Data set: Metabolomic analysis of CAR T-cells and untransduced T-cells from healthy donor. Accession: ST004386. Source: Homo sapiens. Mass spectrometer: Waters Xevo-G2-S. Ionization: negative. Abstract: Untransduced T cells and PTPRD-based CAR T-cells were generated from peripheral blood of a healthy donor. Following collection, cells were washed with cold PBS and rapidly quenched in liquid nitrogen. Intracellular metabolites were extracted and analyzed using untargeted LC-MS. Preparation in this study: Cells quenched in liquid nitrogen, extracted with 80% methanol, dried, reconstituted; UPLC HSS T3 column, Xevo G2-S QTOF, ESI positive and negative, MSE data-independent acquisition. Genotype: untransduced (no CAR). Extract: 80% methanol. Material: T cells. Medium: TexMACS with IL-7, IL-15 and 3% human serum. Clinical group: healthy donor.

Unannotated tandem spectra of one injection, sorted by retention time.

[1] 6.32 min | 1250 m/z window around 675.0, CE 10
ions = {
    174.96: 100,
    99.93: 80,
    130.97: 56,
    112.99: 53,
    669.32: 53,
    138.95: 42,
    146.97: 41,
    243.89: 39,
    136.95: 38,
    116.93: 33
}

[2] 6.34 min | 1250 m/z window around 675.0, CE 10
ions = {
    174.96: 100,
    99.93: 86,
    130.97: 53,
    112.99: 52,
    138.95: 47,
    146.97: 40,
    243.89: 39,
    136.95: 38,
    118.94: 36,
    116.93: 36
}

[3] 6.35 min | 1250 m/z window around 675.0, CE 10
ions = {
    174.96: 100,
    99.93: 86,
    112.99: 58,
    130.97: 57,
    138.95: 53,
    243.89: 46,
    146.97: 46,
    116.93: 41,
    118.94: 39,
    225.88: 35
}

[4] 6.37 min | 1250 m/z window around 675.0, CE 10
ions = {
    174.96: 100,
    99.93: 94,
    112.99: 59,
    130.97: 58,
    138.95: 53,
    243.89: 44,
    116.93: 42,
    136.95: 41,
    146.97: 41,
    375.11: 37
}

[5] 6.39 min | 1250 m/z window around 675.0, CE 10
ions = {
    174.96: 100,
    99.93: 92,
    130.97: 60,
    138.95: 52,
    112.99: 49,
    146.97: 47,
    243.89: 43,
    116.93: 39,
    118.94: 36,
    225.88: 35
}

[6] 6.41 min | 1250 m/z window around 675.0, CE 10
ions = {
    174.96: 100,
    99.93: 91,
    130.97: 61,
    112.99: 56,
    138.95: 50,
    146.97: 47,
    136.95: 43,
    243.89: 41,
    116.93: 41,
    118.94: 38
}

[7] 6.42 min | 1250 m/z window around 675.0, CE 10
ions = {
    174.96: 100,
    99.93: 85,
    130.97: 61,
    112.99: 58,
    138.95: 47,
    243.89: 45,
    146.97: 43,
    136.95: 39,
    116.93: 37,
    118.94: 34
}

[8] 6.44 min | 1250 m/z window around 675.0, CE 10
ions = {
    174.96: 100,
    99.93: 88,
    112.99: 60,
    130.97: 56,
    138.95: 52,
    146.97: 47,
    243.89: 42,
    118.94: 39,
    136.95: 37,
    225.88: 35
}

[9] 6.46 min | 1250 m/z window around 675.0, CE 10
ions = {
    174.96: 100,
    99.93: 81,
    112.99: 59,
    130.97: 55,
    138.95: 49,
    243.89: 40,
    146.97: 39,
    136.95: 37,
    116.93: 33,
    118.94: 31
}

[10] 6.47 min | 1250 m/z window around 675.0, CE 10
ions = {
    174.96: 100,
    99.93: 86,
    112.99: 54,
    130.97: 54,
    138.95: 47,
    146.97: 39,
    243.89: 39,
    136.95: 38,
    116.93: 36,
    225.88: 33
}

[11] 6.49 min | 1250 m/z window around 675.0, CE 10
ions = {
    174.96: 100,
    99.93: 91,
    112.99: 57,
    130.97: 55,
    138.95: 44,
    116.93: 42,
    243.89: 42,
    146.97: 39,
    136.95: 37,
    375.11: 32
}

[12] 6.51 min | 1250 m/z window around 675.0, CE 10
ions = {
    174.96: 100,
    99.93: 86,
    112.99: 57,
    130.97: 56,
    146.97: 44,
    138.95: 43,
    116.93: 38,
    243.89: 37,
    118.94: 34,
    136.95: 34
}

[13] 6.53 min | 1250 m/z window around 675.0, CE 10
ions = {
    174.96: 100,
    99.93: 98,
    112.99: 65,
    130.97: 61,
    138.95: 52,
    146.97: 46,
    243.89: 41,
    116.93: 40,
    118.94: 39,
    216.93: 36
}

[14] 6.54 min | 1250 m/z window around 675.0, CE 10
ions = {
    174.96: 100,
    99.93: 88,
    112.99: 62,
    130.97: 59,
    138.95: 49,
    146.97: 45,
    243.89: 41,
    116.93: 38,
    118.94: 34,
    304.92: 32
}

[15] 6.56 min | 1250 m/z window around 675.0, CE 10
ions = {
    174.96: 100,
    99.93: 82,
    130.97: 58,
    112.99: 51,
    146.97: 44,
    138.95: 43,
    116.93: 37,
    243.89: 35,
    136.95: 34,
    118.94: 34
}

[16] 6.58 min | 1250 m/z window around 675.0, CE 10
ions = {
    174.96: 100,
    99.93: 88,
    112.99: 54,
    130.97: 53,
    138.95: 47,
    146.97: 39,
    243.89: 37,
    116.93: 37,
    118.94: 32,
    255.12: 31
}

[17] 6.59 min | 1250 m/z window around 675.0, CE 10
ions = {
    174.96: 100,
    99.93: 83,
    112.99: 56,
    130.97: 52,
    146.97: 42,
    138.95: 42,
    243.89: 40,
    136.95: 37,
    116.93: 36,
    225.88: 35
}

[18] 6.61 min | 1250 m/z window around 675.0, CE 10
ions = {
    174.96: 100,
    99.93: 87,
    130.97: 58,
    112.99: 55,
    138.95: 46,
    146.97: 46,
    118.94: 36,
    116.93: 36,
    136.95: 36,
    243.89: 35
}

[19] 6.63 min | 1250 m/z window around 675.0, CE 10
ions = {
    174.96: 100,
    99.93: 85,
    112.99: 56,
    130.97: 54,
    138.95: 47,
    243.89: 44,
    146.97: 44,
    136.95: 38,
    116.93: 33,
    225.88: 31
}

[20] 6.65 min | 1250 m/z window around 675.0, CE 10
ions = {
    174.96: 100,
    99.93: 91,
    130.97: 55,
    112.99: 53,
    138.95: 50,
    243.89: 40,
    146.97: 39,
    116.93: 37,
    136.95: 35,
    225.88: 31
}

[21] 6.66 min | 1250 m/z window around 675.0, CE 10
ions = {
    174.96: 100,
    99.93: 88,
    130.97: 61,
    112.99: 58,
    138.95: 45,
    146.97: 44,
    243.89: 40,
    116.93: 37,
    136.94: 36,
    225.88: 33
}

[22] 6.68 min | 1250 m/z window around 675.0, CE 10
ions = {
    174.96: 100,
    99.93: 88,
    112.99: 60,
    130.97: 60,
    138.95: 48,
    243.89: 44,
    146.97: 39,
    136.95: 38,
    116.93: 36,
    225.88: 35
}

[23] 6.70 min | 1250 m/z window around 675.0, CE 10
ions = {
    174.96: 100,
    99.93: 87,
    112.99: 66,
    130.97: 62,
    138.95: 46,
    243.89: 44,
    116.93: 42,
    146.97: 41,
    136.95: 41,
    216.93: 36
}

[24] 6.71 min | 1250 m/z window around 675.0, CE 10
ions = {
    174.96: 100,
    99.93: 88,
    112.99: 58,
    130.97: 56,
    138.95: 44,
    146.97: 44,
    136.95: 40,
    243.89: 38,
    116.93: 37,
    229.14: 37
}

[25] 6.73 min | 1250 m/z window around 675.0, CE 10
ions = {
    174.96: 100,
    99.93: 94,
    112.99: 61,
    130.97: 58,
    229.14: 48,
    138.95: 46,
    146.97: 43,
    243.89: 40,
    116.93: 38,
    136.95: 37
}

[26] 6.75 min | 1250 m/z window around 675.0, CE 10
ions = {
    174.96: 100,
    99.93: 89,
    112.99: 56,
    130.97: 55,
    229.14: 53,
    138.95: 42,
    146.97: 42,
    243.89: 37,
    116.93: 36,
    329.10: 31
}

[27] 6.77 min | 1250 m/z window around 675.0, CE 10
ions = {
    174.96: 100,
    99.93: 93,
    229.14: 59,
    112.99: 57,
    130.97: 56,
    138.95: 45,
    116.93: 42,
    146.97: 40,
    136.95: 38,
    243.89: 36
}

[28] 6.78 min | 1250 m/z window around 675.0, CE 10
ions = {
    174.96: 100,
    99.93: 98,
    112.99: 65,
    130.97: 57,
    229.14: 51,
    138.95: 47,
    192.05: 47,
    243.89: 43,
    146.97: 41,
    116.93: 39
}

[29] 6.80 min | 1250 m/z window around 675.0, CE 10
ions = {
    174.96: 100,
    192.05: 93,
    99.93: 93,
    130.97: 58,
    112.99: 56,
    138.95: 50,
    146.97: 43,
    116.93: 41,
    136.95: 41,
    243.89: 39
}

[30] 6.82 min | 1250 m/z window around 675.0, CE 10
ions = {
    174.96: 100,
    99.93: 95,
    192.05: 91,
    112.99: 61,
    130.97: 57,
    146.97: 44,
    138.95: 41,
    243.89: 39,
    116.93: 38,
    136.95: 38
}
